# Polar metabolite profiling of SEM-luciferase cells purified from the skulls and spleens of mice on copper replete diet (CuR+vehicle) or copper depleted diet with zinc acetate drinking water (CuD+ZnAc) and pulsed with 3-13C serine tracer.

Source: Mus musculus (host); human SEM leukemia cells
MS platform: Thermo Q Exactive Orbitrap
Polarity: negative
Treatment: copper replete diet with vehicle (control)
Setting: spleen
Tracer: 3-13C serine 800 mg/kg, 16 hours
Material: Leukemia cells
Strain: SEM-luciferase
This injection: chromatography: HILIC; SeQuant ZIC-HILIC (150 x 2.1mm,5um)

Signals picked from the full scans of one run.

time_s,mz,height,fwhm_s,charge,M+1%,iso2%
17,94.981,7.4e6,7,-,-,-
61,106.041,4.8e6,5,-,-,-
74,94.981,1.2e7,14,-,-,-
103,885.556,1.5e7,21,1,51,18
103,339.201,9.3e6,146,1,20,3
103,786.535,4.3e6,23,1,48,-
103,788.551,3.9e6,29,-,-,-
103,810.534,3.6e6,22,1,53,-
104,325.185,1.8e7,139,-,-,-
104,311.169,1.5e7,137,1,19,-
105,94.981,1.4e7,35,-,-,-
107,255.233,3.6e7,23,1,17,2
107,283.265,3.1e7,21,1,19,2
108,333.014,3.3e7,26,-,-,-
108,424.992,3.0e7,26,1,19,3
108,332.007,5.7e6,26,-,-,-
108,347.035,5.1e6,25,1,20,-
108,849.005,3.5e6,24,-,-,-
109,293.176,2.5e7,24,1,17,2
109,350.976,2.3e7,26,-,-,-
109,227.202,9.0e6,22,1,16,-
109,309.171,8.7e6,23,1,18,-
109,228.014,4.9e6,28,-,-,-
110,482.255,4.1e6,28,-,-,-
110,326.189,3.7e6,88,-,-,-
111,374.246,8.6e6,23,1,25,5
111,381.013,4.7e6,26,-,-,-
112,349.009,4.8e6,26,-,-,-
117,547.964,1.4e7,20,1,28,43
118,422.997,3.8e8,26,1,19,1
118,153.997,7.2e7,28,1,7,5
118,242.013,2.4e7,26,-,-,-
118,306.986,2.3e7,26,1,12,10
118,334.018,5.6e6,25,-,-,-
119,379.007,3.2e8,26,1,17,8
119,226.018,1.2e8,26,1,10,-
119,454.969,7.5e6,25,-,-,-
120,847.007,1.5e7,23,1,42,-
122,335.018,6.3e6,28,-,-,-
122,382.006,4.6e6,26,-,-,-
